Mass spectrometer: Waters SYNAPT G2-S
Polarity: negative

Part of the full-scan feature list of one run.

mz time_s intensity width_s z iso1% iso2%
403.198 380 6.9e2 11 - - -
594.782 380 5.2e2 5 - - -
287.187 380 4.4e2 8 - - -
175.025 382 4.4e3 7 - - -
525.235 382 4.1e3 4 1 30 -
215.129 382 3.8e3 6 - - -
113.024 382 3.2e3 8 - - -
375.156 382 2.4e3 4 - - -
155.107 382 1.5e3 3 - - -
455.192 382 1.1e3 5 - - -
351.182 382 8.0e2 10 - - -
399.202 382 7.4e2 5 - - -
153.128 382 5.2e2 9 - - -
318.137 382 4.3e2 4 - - -
719.315 383 4.3e3 5 2 76 -
304.122 383 2.2e3 9 - - -
267.124 383 1.7e3 4 - - -
351.017 383 9.5e2 10 - - -
199.996 383 7.5e2 9 - - -
554.106 383 5.8e2 10 - - -
377.129 383 3.1e2 6 - - -
513.072 383 3.0e2 13 - - -
483.185 384 4.6e3 4 - - -
315.145 384 2.5e3 4 - - -
457.209 384 2.2e3 11 - - -
292.122 384 1.6e3 5 - - -
163.040 384 1.4e3 8 - - -
437.181 384 1.2e3 6 - - -
491.285 384 9.7e2 4 - - -
235.134 384 9.0e2 7 - - -
229.145 384 8.3e2 7 - - -
418.226 384 4.8e2 8 - - -
354.191 384 4.1e2 6 - - -
291.090 384 3.3e2 6 - - -
270.171 385 2.7e3 7 - - -
249.116 385 2.0e3 6 - - -
429.178 385 2.0e3 9 1 22 -
356.153 385 1.6e3 8 - - -
271.061 385 1.5e3 4 - - -
367.176 385 1.2e3 8 - - -
348.149 385 1.1e3 6 - - -
349.165 385 1.0e3 19 - - -
421.163 385 6.9e2 9 - - -
257.082 385 3.6e2 8 - - -
329.160 386 3.5e3 4 - - -
431.229 386 1.6e3 5 - - -
475.090 386 1.3e3 12 - - -
421.159 386 7.5e2 11 - - -
395.172 386 4.2e2 13 - - -
212.129 387 4.2e3 5 - - -
473.073 387 2.5e3 4 - - -
364.181 387 2.1e3 7 - - -
258.171 387 8.9e2 5 - - -
297.040 387 8.9e2 3 - - -
378.157 387 4.7e2 8 - - -
527.251 387 3.5e2 8 - - -
413.219 388 4.4e3 4 1 27 -
389.219 388 9.0e2 9 - - -
541.031 388 8.9e2 26 1 42 -
529.135 388 8.6e2 6 - - -
315.180 388 6.5e2 6 - - -
244.100 388 6.3e2 4 - - -
299.186 388 5.7e2 20 - - -
543.046 388 5.6e2 19 - - -
309.136 388 5.6e2 21 - - -
393.064 388 5.3e2 13 - - -
241.087 388 5.1e2 9 - - -
557.136 388 5.1e2 6 - - -
310.167 388 3.7e2 16 - - -
153.019 388 2.6e2 4 - - -
215.128 389 3.9e3 4 - - -
411.203 389 1.5e3 13 1 21 -
222.114 389 1.1e3 6 - - -
379.012 389 9.1e2 20 - - -
691.189 389 8.4e2 5 - - -
547.016 389 4.8e2 27 - - -
130.966 389 4.7e2 10 - - -
1033.216 389 3.4e2 24 - - -
527.030 389 3.3e2 10 - - -
445.078 389 3.0e2 16 - - -
512.270 390 4.2e3 5 1 32 9
255.160 390 1.5e3 11 - - -
196.098 390 8.1e2 5 - - -
371.208 390 5.6e2 11 - - -
379.144 390 4.5e2 12 - - -
443.230 390 3.4e2 13 - - -
427.198 391 2.9e3 6 1 25 -
495.224 391 2.2e3 7 1 11 -
419.230 391 1.8e3 6 - - -
116.035 391 1.6e3 4 - - -
385.187 391 1.6e3 9 - - -
295.155 391 1.4e3 5 - - -
349.202 391 1.2e3 7 - - -
973.485 391 1.1e3 5 - - -
711.317 391 9.8e2 4 - - -
397.149 391 8.5e2 9 - - -
496.226 391 6.2e2 5 - - -
428.200 391 5.8e2 15 - - -
470.185 391 5.4e2 6 - - -
343.212 391 4.1e2 20 - - -
391.197 391 3.9e2 7 - - -
270.171 392 3.0e3 5 - - -
299.056 392 2.0e3 5 - - -
1001.500 392 1.8e3 3 - - -
257.176 392 6.2e2 13 - - -
242.140 392 6.1e2 4 - - -
263.130 392 5.5e2 5 - - -
393.157 392 5.0e2 22 - - -
393.193 392 4.9e2 10 - - -
181.123 392 4.9e2 14 - - -
388.180 392 4.8e2 15 - - -
201.023 392 4.2e2 12 - - -
239.129 392 3.8e2 14 - - -
343.026 392 3.5e2 7 - - -
397.187 392 2.9e2 11 - - -
307.121 392 2.8e2 10 - - -
364.997 394 3.6e3 9 1 17 -
377.070 394 2.8e3 10 1 25 -
457.207 394 2.0e3 5 - - -
345.150 394 1.5e3 9 - - -
351.054 394 1.3e3 8 - - -
245.049 394 1.2e3 9 - - -
285.040 394 1.2e3 12 - - -
515.154 394 7.5e2 7 - - -
275.006 394 6.6e2 11 - - -
313.167 394 6.2e2 20 - - -
421.187 394 5.1e2 7 - - -
431.194 394 5.0e2 19 - - -
581.298 394 4.3e2 8 - - -
499.182 394 4.0e2 7 - - -
203.082 394 3.3e2 17 - - -
485.238 394 3.2e2 14 - - -
135.045 394 3.1e2 11 - - -
263.005 395 4.0e3 9 1 11 15
403.234 395 2.6e3 5 - - -
236.093 395 1.1e3 5 - - -
316.123 395 7.9e2 7 - - -
375.202 395 3.3e2 9 - - -
279.161 395 3.2e2 18 - - -
239.093 395 3.0e2 9 - - -
1003.199 395 2.8e2 20 - - -
413.219 396 3.7e3 6 - - -
227.129 396 3.6e3 6 1 19 -
376.144 396 3.6e3 8 - - -
162.023 396 2.1e3 5 - - -
199.134 396 1.6e3 5 - - -
193.036 396 1.2e3 6 - - -
451.160 396 1.2e3 4 - - -
288.127 396 8.6e2 6 - - -
206.013 396 4.6e2 7 - - -
294.172 396 3.9e2 8 - - -
391.153 396 2.5e2 13 - - -
183.139 397 2.7e3 5 - - -
269.140 397 2.4e3 5 - - -
225.113 397 2.0e3 4 - - -
266.140 397 1.4e3 8 - - -
425.182 397 1.4e3 7 - - -
443.194 397 8.7e2 6 - - -
251.130 397 6.6e2 9 - - -
349.030 397 4.2e2 9 - - -
237.149 397 3.1e2 14 - - -
513.141 398 2.1e3 5 - - -
137.097 398 1.1e3 3 - - -
319.049 398 7.8e2 11 - - -
387.166 398 5.9e2 8 - - -
283.192 398 5.9e2 11 - - -
478.961 398 5.4e2 9 - - -
319.156 398 4.6e2 8 - - -
722.995 398 4.4e2 5 - - -
329.229 398 2.3e2 12 - - -
720.995 399 2.5e3 8 - - -
271.155 399 1.7e3 4 - - -
369.123 399 1.2e3 4 - - -
367.213 399 5.6e2 8 - - -
350.201 399 4.0e2 8 - - -
373.260 399 3.7e2 14 - - -
213.057 399 2.5e2 5 - - -
157.123 400 3.1e3 4 - - -
149.061 400 2.0e3 13 1 16 -
616.149 400 1.6e3 3 - - -
356.153 400 1.3e3 6 - - -
365.162 400 9.3e2 3 - - -
127.113 400 8.0e2 4 - - -
736.976 400 6.1e2 4 - - -
307.032 400 6.0e2 9 - - -
273.171 400 5.2e2 8 - - -
225.056 400 5.1e2 13 - - -
349.662 400 4.3e2 9 - - -
347.187 400 2.7e2 8 - - -
493.047 400 2.3e2 6 - - -
379.144 401 1.5e3 4 - - -
267.161 401 1.3e3 9 - - -
263.129 401 8.4e2 7 - - -
179.108 401 5.9e2 4 - - -
527.042 401 5.8e2 5 - - -
431.174 401 5.6e2 5 - - -
551.324 401 5.6e2 16 - - -
209.117 401 4.6e2 8 - - -
241.049 401 4.6e2 16 - - -
233.096 401 3.9e2 16 - - -
